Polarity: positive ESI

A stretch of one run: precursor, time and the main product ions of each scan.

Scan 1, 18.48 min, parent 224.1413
77.037: 13
79.082: 12
91.053: 99
93.071: 80
101.964: 12
117.960: 15
120.049: 13
121.067: 48
135.045: 13
135.945: 12
165.056: 100
179.982: 15
184.980: 12
189.985: 13

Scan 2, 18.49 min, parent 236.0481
106.993: 27
119.968: 19
125.004: 67
133.971: 18
134.985: 24
136.954: 25
152.995: 26
158.974: 21
162.966: 23
167.014: 18
175.018: 56
176.987: 100
193.026: 37
193.044: 18

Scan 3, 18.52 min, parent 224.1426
77.038: 23
79.054: 14
91.054: 100
92.061: 15
93.069: 43
100.951: 12
118.043: 12
119.047: 25
120.064: 22
122.033: 14
159.959: 14
165.053: 96
166.050: 16
181.033: 12

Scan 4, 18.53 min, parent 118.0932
81.041: 18
88.930: 46
97.968: 40
105.040: 40
106.941: 53
111.983: 100
113.970: 56

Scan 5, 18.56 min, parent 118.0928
90.906: 36
90.945: 46
93.865: 25
94.092: 10
98.012: 49
98.032: 79
105.038: 100
110.973: 10
113.961: 49

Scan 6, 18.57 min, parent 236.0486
90.945: 27
106.989: 44
114.981: 31
120.963: 28
125.001: 95
126.005: 27
147.969: 28
148.994: 55
174.997: 27
175.030: 40
176.982: 100
177.981: 27
179.001: 32
193.026: 68

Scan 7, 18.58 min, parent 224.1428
79.054: 9
84.919: 9
91.055: 37
93.071: 64
103.053: 16
104.057: 9
108.913: 8
117.953: 8
121.074: 9
121.086: 8
122.068: 7
135.049: 8
165.055: 100
166.058: 12

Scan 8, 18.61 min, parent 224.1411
91.056: 58
92.059: 27
93.070: 24
103.053: 21
119.048: 26
121.064: 32
121.081: 14
143.973: 14
165.058: 100
165.075: 21
166.062: 25
178.122: 16
196.971: 20
202.039: 14

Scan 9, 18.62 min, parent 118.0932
90.963: 40
91.949: 43
105.038: 48
111.979: 41
113.967: 52
114.113: 12
118.096: 100

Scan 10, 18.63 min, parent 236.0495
97.006: 39
106.993: 42
125.006: 100
148.986: 46
149.995: 37
153.955: 83
158.971: 30
175.018: 50
176.986: 96
176.998: 49
177.979: 33
178.988: 47
192.018: 51
193.034: 50

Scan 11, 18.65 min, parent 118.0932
105.040: 100
107.131: 26

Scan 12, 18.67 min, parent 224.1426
91.056: 41
93.071: 50
107.050: 9
114.955: 9
118.048: 9
119.053: 13
121.063: 44
125.005: 10
132.967: 9
135.070: 12
149.025: 11
165.056: 100
166.076: 10
201.874: 9

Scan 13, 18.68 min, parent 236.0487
106.994: 60
125.002: 25
125.013: 29
134.988: 20
148.985: 23
152.997: 85
153.957: 25
158.974: 39
159.966: 28
162.970: 62
175.026: 25
175.981: 30
176.985: 100
198.806: 22

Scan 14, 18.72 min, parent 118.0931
90.060: 12
105.041: 100
108.960: 54

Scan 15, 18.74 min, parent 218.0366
88.969: 29
90.949: 16
100.969: 36
102.946: 14
114.982: 18
118.945: 23
130.979: 31
132.995: 42
134.974: 30
135.948: 32
136.955: 50
144.958: 21
148.992: 43
176.984: 100

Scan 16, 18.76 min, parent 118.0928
91.052: 74
97.989: 29
100.012: 100
102.849: 23
104.035: 40
105.038: 89
108.921: 26
113.961: 69
113.969: 69

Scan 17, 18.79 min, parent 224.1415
91.052: 87
92.060: 18
93.070: 100
94.069: 15
120.050: 14
121.063: 81
128.920: 17
133.971: 16
143.991: 16
149.061: 16
151.984: 26
165.057: 49
177.044: 17
199.938: 15

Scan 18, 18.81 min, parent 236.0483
104.972: 20
106.067: 19
106.993: 69
114.986: 22
125.006: 73
125.017: 39
152.996: 51
161.985: 33
175.020: 29
176.984: 100
177.002: 24
178.073: 19
179.002: 30
193.025: 52

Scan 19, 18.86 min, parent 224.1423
89.037: 9
91.054: 37
93.071: 38
93.082: 13
94.043: 9
102.946: 9
112.024: 9
117.935: 10
121.066: 18
165.056: 100
165.089: 9
166.048: 18
197.091: 9
206.087: 11

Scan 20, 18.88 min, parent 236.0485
117.967: 35
125.003: 100
132.995: 23
136.948: 22
139.054: 29
148.012: 23
152.996: 75
154.961: 26
158.976: 38
159.977: 41
174.988: 41
175.019: 93
176.983: 94
233.943: 25

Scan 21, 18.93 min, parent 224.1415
79.054: 12
81.030: 12
90.058: 11
91.056: 37
93.069: 36
103.055: 26
121.064: 66
122.072: 13
127.039: 16
165.054: 100
166.060: 17
166.069: 17
167.058: 17
209.009: 12

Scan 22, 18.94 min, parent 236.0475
118.089: 16
125.005: 100
132.995: 17
135.966: 26
136.953: 23
152.997: 20
153.957: 18
160.988: 16
175.018: 42
176.985: 95
177.034: 16
177.067: 16
193.031: 22
199.960: 15

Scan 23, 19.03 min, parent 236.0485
89.943: 40
106.992: 43
125.002: 100
125.013: 74
130.980: 36
132.993: 40
134.988: 46
135.945: 39
156.976: 35
158.973: 42
175.018: 46
176.982: 68
176.994: 50
193.028: 71

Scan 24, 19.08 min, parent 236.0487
97.006: 25
125.003: 100
132.995: 22
134.989: 40
135.120: 16
153.000: 39
153.954: 25
158.976: 38
158.979: 28
161.984: 21
175.016: 38
175.024: 29
176.986: 72
194.998: 25

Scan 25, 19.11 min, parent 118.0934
73.898: 46
87.011: 100
96.055: 69
113.923: 28
115.052: 54

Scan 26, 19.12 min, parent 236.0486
79.000: 10
125.003: 100
145.967: 10
151.028: 12
151.970: 10
152.996: 17
153.012: 10
153.954: 25
167.052: 10
176.985: 54
177.049: 11
177.984: 14
189.998: 12
193.036: 13

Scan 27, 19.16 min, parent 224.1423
89.041: 8
91.055: 29
92.055: 8
93.069: 46
95.091: 10
121.065: 52
122.072: 24
124.967: 8
134.974: 9
137.038: 9
145.926: 9
165.054: 100
166.055: 15
169.036: 10

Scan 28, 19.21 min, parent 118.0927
87.005: 90
99.015: 77
105.038: 90
115.007: 52
115.054: 100

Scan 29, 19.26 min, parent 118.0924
105.037: 33
111.974: 45
116.042: 100

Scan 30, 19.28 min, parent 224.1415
91.052: 55
92.061: 19
93.069: 58
109.076: 10
119.047: 18
121.064: 15
134.028: 12
165.055: 100
165.075: 16
167.074: 12
168.959: 11
177.004: 16
177.065: 12
204.948: 12

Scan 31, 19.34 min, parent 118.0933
74.939: 72
91.055: 81
96.071: 37
105.038: 100
113.972: 72

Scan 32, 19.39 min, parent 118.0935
88.062: 34
90.947: 86
98.082: 76
107.951: 100

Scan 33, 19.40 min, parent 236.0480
106.993: 53
121.005: 23
125.019: 43
131.976: 32
135.967: 22
144.959: 35
174.981: 28
175.020: 61
176.985: 100
178.995: 23
193.019: 38
193.949: 28
194.997: 46
219.034: 26

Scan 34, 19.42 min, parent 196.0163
80.048: 49
102.943: 21
107.047: 23
108.052: 24
115.966: 28
125.007: 32
132.958: 28
135.045: 100
135.067: 10
136.058: 9
138.067: 19
142.856: 9
155.008: 18
155.083: 9

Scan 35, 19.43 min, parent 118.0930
78.890: 66
97.010: 100
99.031: 76
105.942: 38
111.985: 69
113.912: 45

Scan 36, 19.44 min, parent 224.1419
91.054: 63
93.075: 37
103.056: 20
118.058: 12
119.051: 15
121.066: 49
122.071: 18
125.941: 10
151.976: 12
165.056: 100
167.032: 10
171.035: 12
185.134: 10
222.113: 21

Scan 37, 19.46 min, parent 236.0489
106.995: 63
107.975: 16
125.000: 83
147.027: 23
149.011: 27
152.999: 40
165.028: 25
175.018: 100
176.984: 50
193.031: 74
193.050: 28
195.016: 16
211.947: 18
221.094: 16

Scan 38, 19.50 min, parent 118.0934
83.928: 59
105.037: 100
112.047: 31
115.011: 82

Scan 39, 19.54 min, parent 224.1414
77.037: 10
79.051: 11
91.054: 41
91.068: 10
93.072: 35
94.074: 12
103.055: 26
121.065: 28
121.077: 10
146.076: 10
165.057: 100
179.979: 11
183.065: 10
222.115: 13

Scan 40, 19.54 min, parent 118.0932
81.922: 40
86.922: 24
90.900: 56
92.046: 80
98.007: 93
99.030: 100
105.046: 87
106.972: 44
106.988: 33

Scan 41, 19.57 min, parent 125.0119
72.033: 5
75.782: 5
100.599: 11
105.038: 100
109.577: 5

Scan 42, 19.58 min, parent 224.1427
79.062: 18
80.078: 15
88.939: 16
91.055: 78
93.071: 61
95.047: 15
103.055: 15
119.048: 17
121.065: 73
154.941: 14
165.055: 100
166.057: 29
179.063: 18
209.926: 18

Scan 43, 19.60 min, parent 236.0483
106.941: 21
106.994: 30
125.004: 81
125.017: 54
135.983: 22
143.012: 23
152.998: 40
153.954: 28
175.021: 59
176.986: 76
177.022: 25
193.029: 100
195.048: 27
216.043: 22

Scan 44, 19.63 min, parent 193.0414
101.063: 13
107.048: 67
114.059: 18
116.059: 18
125.007: 9
135.042: 100
135.060: 17
136.040: 13
137.060: 13
146.130: 9
150.971: 17
165.989: 38
166.949: 12
170.931: 16

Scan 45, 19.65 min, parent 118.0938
80.104: 42
92.058: 54
99.949: 79
105.040: 79
109.870: 29
113.962: 100

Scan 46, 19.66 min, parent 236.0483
106.992: 90
118.084: 17
120.958: 18
125.003: 100
152.991: 17
153.010: 14
158.975: 20
174.995: 19
175.979: 14
176.985: 34
180.975: 14
193.968: 14
207.079: 17
225.075: 16

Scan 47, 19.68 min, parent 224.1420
90.044: 10
91.055: 48
93.070: 29
103.054: 16
105.037: 9
110.059: 9
121.065: 44
121.084: 12
158.905: 9
163.038: 15
165.056: 100
165.085: 9
166.057: 16
224.143: 12

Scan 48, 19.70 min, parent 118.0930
70.068: 16
89.945: 78
93.068: 76
96.017: 76
105.037: 100
113.956: 62

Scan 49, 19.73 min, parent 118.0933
100.969: 45
105.040: 100
115.836: 59

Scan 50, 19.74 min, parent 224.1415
78.048: 10
91.056: 35
91.072: 19
93.071: 50
103.054: 20
119.053: 22
121.057: 23
121.064: 29
121.076: 9
155.976: 12
165.056: 100
166.048: 16
183.915: 10
187.015: 9

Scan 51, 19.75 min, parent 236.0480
106.993: 24
112.990: 13
123.972: 12
125.002: 71
132.991: 11
135.971: 24
146.030: 11
150.988: 16
153.000: 40
171.007: 15
171.025: 13
175.016: 82
176.986: 100
193.029: 32

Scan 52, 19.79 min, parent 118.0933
74.086: 9
99.946: 34
102.109: 40
105.038: 63
108.039: 53
113.966: 75
118.095: 100

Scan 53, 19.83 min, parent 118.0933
72.944: 18
87.038: 36
90.944: 91
91.056: 91
105.037: 91
113.965: 100

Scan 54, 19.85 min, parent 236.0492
106.992: 42
125.003: 81
134.989: 100
135.944: 37
144.970: 21
152.997: 69
153.975: 21
173.016: 23
175.019: 60
176.984: 76
177.006: 21
177.024: 33
193.029: 81
203.002: 36

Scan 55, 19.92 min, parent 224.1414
77.036: 24
81.041: 12
81.073: 13
91.055: 83
92.058: 21
93.069: 58
93.080: 14
103.058: 12
119.052: 29
120.069: 12
121.065: 39
122.083: 15
154.005: 13
165.056: 100

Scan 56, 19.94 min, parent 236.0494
84.969: 27
106.991: 78
119.026: 25
125.002: 90
146.969: 39
152.999: 90
161.984: 31
175.017: 100
176.987: 80
193.029: 94
193.992: 25
195.048: 26
198.909: 28
225.091: 27

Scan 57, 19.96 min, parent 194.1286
79.049: 21
80.944: 17
85.060: 24
107.048: 39
123.014: 29
125.005: 21
135.041: 100
137.060: 21
138.067: 21
138.079: 18
148.990: 18
150.962: 23
172.990: 22
183.007: 22

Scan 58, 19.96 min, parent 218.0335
89.968: 24
100.967: 42
114.987: 45
115.052: 27
116.964: 36
118.944: 22
125.961: 40
132.995: 75
136.956: 37
148.994: 60
152.971: 34
153.958: 73
162.974: 35
176.984: 100

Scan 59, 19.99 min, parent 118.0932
83.079: 25
84.046: 100
98.984: 100
114.915: 25

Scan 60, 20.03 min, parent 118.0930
105.034: 100
112.966: 70

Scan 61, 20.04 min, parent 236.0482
79.003: 16
102.951: 17
106.937: 16
125.004: 100
125.020: 16
127.053: 17
130.997: 30
136.961: 17
152.996: 26
153.959: 25
175.020: 21
176.981: 68
193.030: 60
193.063: 16

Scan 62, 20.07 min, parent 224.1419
81.035: 15
91.054: 68
92.057: 12
93.069: 33
103.047: 21
103.054: 16
119.050: 14
121.063: 67
125.001: 14
146.102: 9
165.057: 100
165.077: 11
166.059: 17
189.968: 9

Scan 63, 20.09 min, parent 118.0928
74.928: 46
86.889: 23
93.043: 31
95.052: 100
105.038: 72
108.034: 95
108.967: 28
115.961: 72

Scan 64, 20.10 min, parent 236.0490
97.017: 21
100.969: 42
106.992: 87
108.962: 20
122.914: 21
125.002: 74
148.992: 21
158.974: 69
158.978: 66
162.968: 24
167.003: 22
175.018: 33
176.981: 100
196.048: 21

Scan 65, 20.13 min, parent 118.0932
95.954: 22
118.096: 100
